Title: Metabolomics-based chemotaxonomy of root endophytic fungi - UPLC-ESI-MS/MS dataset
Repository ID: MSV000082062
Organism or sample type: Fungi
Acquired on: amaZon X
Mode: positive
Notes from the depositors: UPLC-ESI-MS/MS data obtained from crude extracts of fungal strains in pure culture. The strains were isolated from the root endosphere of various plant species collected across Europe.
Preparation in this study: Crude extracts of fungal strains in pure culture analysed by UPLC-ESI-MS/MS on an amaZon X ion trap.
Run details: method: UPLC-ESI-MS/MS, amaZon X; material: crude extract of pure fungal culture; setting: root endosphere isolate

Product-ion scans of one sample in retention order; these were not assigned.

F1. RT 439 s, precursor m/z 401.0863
large [25-100%] at m/z 381.1664, 383.2043, 399.3197.
medium [5-25%] at m/z 261.0394, 299.1701, 328.9722, 353.1911, 357.1296, 363.1352, 382.1769.

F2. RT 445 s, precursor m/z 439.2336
large [25-100%] at m/z 225.1163, 403.2568, 419.2220, 421.2461.
medium [5-25%] at m/z 207.1205, 227.1084, 243.1384, 263.0738, 420.2449, 422.2357.

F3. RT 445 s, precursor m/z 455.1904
large [25-100%] at m/z 401.2592, 419.2255, 435.2366, 436.2440, 437.2262.
medium [5-25%] at m/z 293.1189, 331.1568, 402.2673, 417.2368, 438.2535.

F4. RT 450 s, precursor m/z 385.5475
large [25-100%] at m/z 349.2483, 367.2119, 368.2379.
medium [5-25%] at m/z 215.1742, 231.1317, 321.2337, 337.2784, 339.2625, 350.2394.
small [0-5%] at m/z 201.1779.

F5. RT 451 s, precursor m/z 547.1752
large [25-100%] at m/z 385.2341.
medium [5-25%] at m/z 367.2320, 386.2119.
small [0-5%] at m/z 368.2231, 529.2052.

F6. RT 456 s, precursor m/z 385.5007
large [25-100%] at m/z 367.2056, 368.1955.
medium [5-25%] at m/z 231.1547, 319.2646, 321.2199, 322.2602, 337.2179, 339.2302, 349.2314, 350.1830.

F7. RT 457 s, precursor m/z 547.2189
large [25-100%] at m/z 385.2394, 386.2602.
medium [5-25%] at m/z 367.1984.
small [0-5%] at m/z 368.2413, 529.2350.

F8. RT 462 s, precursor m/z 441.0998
large [25-100%] at m/z 231.0955, 387.2153, 403.2337, 405.2052, 421.2050, 422.2470, 423.2667.
medium [5-25%] at m/z 267.1241, 388.2523, 424.2490.

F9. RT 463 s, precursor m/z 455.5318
large [25-100%] at m/z 419.2147, 421.2607, 437.2250, 439.2867.
medium [5-25%] at m/z 271.1012, 349.1230, 403.2487, 420.2435, 436.2706, 438.2283.

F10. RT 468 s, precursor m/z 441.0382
large [25-100%] at m/z 259.1241, 403.2119, 405.2515, 421.2600, 422.2782, 423.2446, 424.2276.
medium [5-25%] at m/z 271.0737, 299.0933, 363.2512.

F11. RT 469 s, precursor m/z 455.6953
large [25-100%] at m/z 259.0974, 419.2031, 421.2549, 437.2340, 438.2456, 439.2502.
medium [5-25%] at m/z 179.1235, 231.0655, 349.1412, 436.2154.

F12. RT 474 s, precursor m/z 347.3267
large [25-100%] at m/z 221.0997, 311.1669, 329.1718.
medium [5-25%] at m/z 121.0735, 175.0865, 193.1377, 203.0935, 229.1623, 301.2188, 330.1291.

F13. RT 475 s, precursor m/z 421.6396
large [25-100%] at m/z 243.0682, 351.1795, 388.1362, 393.2010, 394.2384, 402.2133, 403.2307, 404.2638, 405.2321.
medium [5-25%] at m/z 385.2459.

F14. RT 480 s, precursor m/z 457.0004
large [25-100%] at m/z 271.1125, 272.1477, 403.2136, 421.2354, 437.2264, 439.3133.
medium [5-25%] at m/z 289.0922, 385.1894, 419.2445, 438.2130.

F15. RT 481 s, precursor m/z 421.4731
large [25-100%] at m/z 351.1801, 403.2459.
medium [5-25%] at m/z 243.1173, 307.1152, 333.2072, 385.2155, 393.2498, 402.2589, 404.1809, 405.1862.

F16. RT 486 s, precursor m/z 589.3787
large [25-100%] at m/z 385.2357, 386.2399.
medium [5-25%] at m/z 367.2661, 368.2845, 553.2496.
small [0-5%] at m/z 349.2224, 571.1537.

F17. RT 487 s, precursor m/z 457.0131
large [25-100%] at m/z 419.1710, 421.2197, 437.2413, 438.2321, 439.2462.
medium [5-25%] at m/z 235.1393, 377.2465, 409.2689, 420.2588, 440.2205.

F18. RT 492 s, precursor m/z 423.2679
large [25-100%] at m/z 243.1007, 265.1251, 266.1056, 405.2542.
medium [5-25%] at m/z 241.0856, 281.1492, 283.1164, 355.1136, 403.2038, 406.1772.

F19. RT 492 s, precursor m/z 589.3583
large [25-100%] at m/z 385.2360.
medium [5-25%] at m/z 367.2372, 386.2044, 553.2523, 570.3026, 571.3201.
small [0-5%] at m/z 349.1351, 368.2792, 571.0829, 572.3035.

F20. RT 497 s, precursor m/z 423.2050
large [25-100%] at m/z 243.0876, 265.1498, 307.1570, 323.1949, 403.2084, 404.2094, 405.2575.
medium [5-25%] at m/z 281.1447, 333.2069, 351.1945.

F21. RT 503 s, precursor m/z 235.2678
large [25-100%] at m/z 159.1234, 175.1001, 176.1053, 189.1055, 191.1290, 203.0516.
medium [5-25%] at m/z 147.1062, 157.0807, 207.0797, 217.0814.

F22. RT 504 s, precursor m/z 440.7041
large [25-100%] at m/z 403.1879, 405.2373, 421.2337, 422.2650, 423.2526.
medium [5-25%] at m/z 281.1194, 299.1162, 333.1619, 369.1871, 387.2616.

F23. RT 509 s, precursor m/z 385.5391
large [25-100%] at m/z 349.1975, 367.2391, 368.2219.
medium [5-25%] at m/z 149.1243, 187.1371, 215.1336, 231.1012, 321.2068, 337.2712, 339.2628.

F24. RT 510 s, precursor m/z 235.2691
large [25-100%] at m/z 159.1113, 175.0392, 176.1104, 189.1256, 191.0824, 203.0840, 207.0486, 217.0718.
medium [5-25%] at m/z 147.0617, 157.0835.

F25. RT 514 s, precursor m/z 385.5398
large [25-100%] at m/z 339.2251, 349.2264, 367.2250.
medium [5-25%] at m/z 199.0862, 201.1166, 215.0724, 267.1993, 321.2390, 337.2561, 368.1931.

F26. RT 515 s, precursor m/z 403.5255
large [25-100%] at m/z 333.1282, 367.2172, 385.2351.
medium [5-25%] at m/z 233.9644, 235.1021, 263.1078, 279.1403, 307.1795, 332.1224, 349.2679.

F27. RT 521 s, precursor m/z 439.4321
large [25-100%] at m/z 421.2179, 422.2567.
medium [5-25%] at m/z 307.0816, 351.1613, 369.1815, 403.2136, 404.2326, 405.2735, 420.2114, 423.2942.

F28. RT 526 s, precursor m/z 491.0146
large [25-100%] at m/z 257.0845.
medium [5-25%] at m/z 258.0487, 453.2021, 471.2430, 473.1629.
small [0-5%] at m/z 329.1771, 409.2067, 437.2197, 472.2484, 474.3439.

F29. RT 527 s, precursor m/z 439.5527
large [25-100%] at m/z 403.2393, 420.2341, 421.2560, 423.2399.
medium [5-25%] at m/z 213.0804, 231.0977, 333.0910, 368.1719, 405.3127, 422.2404.

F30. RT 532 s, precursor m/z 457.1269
large [25-100%] at m/z 299.1517, 401.2481, 419.2300, 421.2545, 422.2240, 437.2201, 438.2052, 439.2433, 440.2324.
medium [5-25%] at m/z 137.1551.

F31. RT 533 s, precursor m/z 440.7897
large [25-100%] at m/z 225.1288, 243.1076, 387.2590, 405.2743, 421.2400, 423.2432.
medium [5-25%] at m/z 199.1193, 227.1165, 317.1615, 406.2564.

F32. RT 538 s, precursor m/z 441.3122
large [25-100%] at m/z 225.1130, 387.2743, 405.2551, 423.2371.
medium [5-25%] at m/z 227.0771, 243.1630, 265.1372, 317.1880, 406.2555, 421.2197.

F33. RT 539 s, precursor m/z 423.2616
large [25-100%] at m/z 405.2548.
medium [5-25%] at m/z 227.1439, 307.1271, 335.1374, 351.1660, 377.2919, 387.2428, 395.2964, 403.2264, 406.2296.

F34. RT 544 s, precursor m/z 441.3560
large [25-100%] at m/z 299.1524, 317.1475, 387.3075, 405.2346, 421.2395, 422.2554, 423.2516.
medium [5-25%] at m/z 227.1016, 281.1768, 369.1880.

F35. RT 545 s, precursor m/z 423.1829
large [25-100%] at m/z 307.1346, 333.1415, 351.1614, 377.2009, 403.2213, 404.1993, 405.2548.
medium [5-25%] at m/z 308.1045, 323.1696, 406.2189.

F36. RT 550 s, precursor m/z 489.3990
large [25-100%] at m/z 453.2574, 470.2738, 471.2368, 472.2517.
medium [5-25%] at m/z 295.1283, 347.1551, 365.1383, 435.2307, 454.1620, 469.2553.

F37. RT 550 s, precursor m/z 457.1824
large [25-100%] at m/z 419.2307, 421.2705, 437.2266, 438.2441, 439.2251.
medium [5-25%] at m/z 137.1478, 307.1416, 403.2423, 422.2449, 440.2104.

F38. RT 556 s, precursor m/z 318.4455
large [25-100%] at m/z 282.2625, 299.1573, 300.2445, 301.1066.
medium [5-25%] at m/z 219.0773, 273.1287, 275.0948, 281.1434, 283.1361, 302.1758.

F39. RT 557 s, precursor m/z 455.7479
large [25-100%] at m/z 229.1013, 419.2050, 437.2394, 438.2516.
medium [5-25%] at m/z 239.1091, 241.1108, 297.1085, 401.2979, 420.2023, 439.2141.

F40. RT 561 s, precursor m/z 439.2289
large [25-100%] at m/z 281.1345, 403.2417, 421.2527.
medium [5-25%] at m/z 241.0768, 261.1051, 279.1176, 297.1098, 361.2269, 419.1826, 422.2550.

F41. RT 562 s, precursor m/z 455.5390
large [25-100%] at m/z 235.1316, 395.2871, 419.2399, 421.2195, 437.2281, 439.2474.
medium [5-25%] at m/z 241.1409, 403.2252, 420.2361, 438.2345.

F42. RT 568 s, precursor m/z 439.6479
large [25-100%] at m/z 421.2375, 423.2648.
medium [5-25%] at m/z 265.1465, 281.1029, 283.1737, 299.1640, 333.1904, 405.3062, 420.2437, 422.2693.

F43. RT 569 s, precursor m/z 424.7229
large [25-100%] at m/z 299.1541, 339.1335, 353.1808, 405.2550, 406.2587, 407.2696.
medium [5-25%] at m/z 217.1852, 269.1414, 283.1429, 335.1697.

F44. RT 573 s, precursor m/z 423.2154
large [25-100%] at m/z 339.2037, 351.1744, 353.1647, 403.2525, 404.2446, 405.2469, 406.1936.
medium [5-25%] at m/z 279.1334, 299.2065, 333.1840.

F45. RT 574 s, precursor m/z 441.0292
large [25-100%] at m/z 229.0781, 421.2123, 423.2661.
medium [5-25%] at m/z 281.0871, 351.1569, 403.2209, 404.2741, 405.2221, 422.2784, 424.2243.

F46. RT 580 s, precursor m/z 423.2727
large [25-100%] at m/z 227.1130, 281.1113, 335.2293, 353.1248, 403.2083, 405.2142.
medium [5-25%] at m/z 229.1047, 267.1562, 387.2372, 406.2436.

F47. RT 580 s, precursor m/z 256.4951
large [25-100%] at m/z 183.0576.
medium [5-25%] at m/z 107.0218, 130.1262, 156.0345, 184.0342, 194.9905, 195.2000, 212.1460, 213.1640, 237.1028.

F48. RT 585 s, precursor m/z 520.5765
large [25-100%] at m/z 184.0627, 502.3097.
medium [5-25%] at m/z 185.0695, 503.3115.
small [0-5%] at m/z 504.2740.

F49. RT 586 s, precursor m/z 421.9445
large [25-100%] at m/z 217.1733, 237.1216, 239.0774, 279.1060, 281.1076, 297.0903, 333.1522, 337.1476, 351.1694, 403.2338.

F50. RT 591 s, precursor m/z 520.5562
large [25-100%] at m/z 184.0300, 502.2974, 503.3072.
medium [5-25%] at m/z 501.1208.
small [0-5%] at m/z 184.9984, 265.0268, 405.1639, 407.0381.

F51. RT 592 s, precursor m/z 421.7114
large [25-100%] at m/z 151.9884, 217.1882, 225.1089, 281.1251, 293.1507, 317.1573, 333.1590, 351.1716, 403.2480, 405.2574.

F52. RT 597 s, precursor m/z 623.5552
large [25-100%] at m/z 349.1427, 369.0936, 423.1833, 483.2372, 551.1896, 569.1470, 604.2240, 605.2300, 606.2260, 621.3477.

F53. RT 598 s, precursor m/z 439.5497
large [25-100%] at m/z 421.2590.
medium [5-25%] at m/z 269.1724, 277.1412, 295.1860, 351.1777, 383.1845, 403.2696, 420.2220, 422.2281, 423.2568.

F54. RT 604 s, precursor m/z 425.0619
large [25-100%] at m/z 171.1275, 229.1154, 405.2579, 407.2624, 408.2815.
medium [5-25%] at m/z 169.0749, 211.1126, 230.1336, 267.1268, 283.1052.

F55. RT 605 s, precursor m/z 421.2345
large [25-100%] at m/z 279.1116, 280.1061, 403.2025.
medium [5-25%] at m/z 261.0767, 293.1382, 351.0723, 361.2117, 375.2635, 393.2092, 404.2360.

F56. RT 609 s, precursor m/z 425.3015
large [25-100%] at m/z 319.2037, 389.2566, 407.2695.
medium [5-25%] at m/z 211.0920, 225.1340, 229.1598, 249.1505, 267.1888, 390.2417, 405.2167.

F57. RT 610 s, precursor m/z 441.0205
large [25-100%] at m/z 421.2647, 422.2639, 423.2587, 424.2379.
medium [5-25%] at m/z 165.1428, 271.1366, 277.1458, 297.0997, 403.3025, 405.2267.

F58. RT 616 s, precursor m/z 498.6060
large [25-100%] at m/z 480.3756, 481.3315.
medium [5-25%] at m/z 236.1154, 482.3641.

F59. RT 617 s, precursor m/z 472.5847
large [25-100%] at m/z 216.1383, 454.3562.
medium [5-25%] at m/z 198.0872, 217.2420, 300.3263, 453.2445, 455.3403.
small [0-5%] at m/z 170.1481, 282.1245, 436.4106.

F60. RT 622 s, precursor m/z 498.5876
large [25-100%] at m/z 480.3496, 481.3228.
medium [5-25%] at m/z 236.1108, 371.2130, 479.3351, 482.3824.
small [0-5%] at m/z 372.1947.
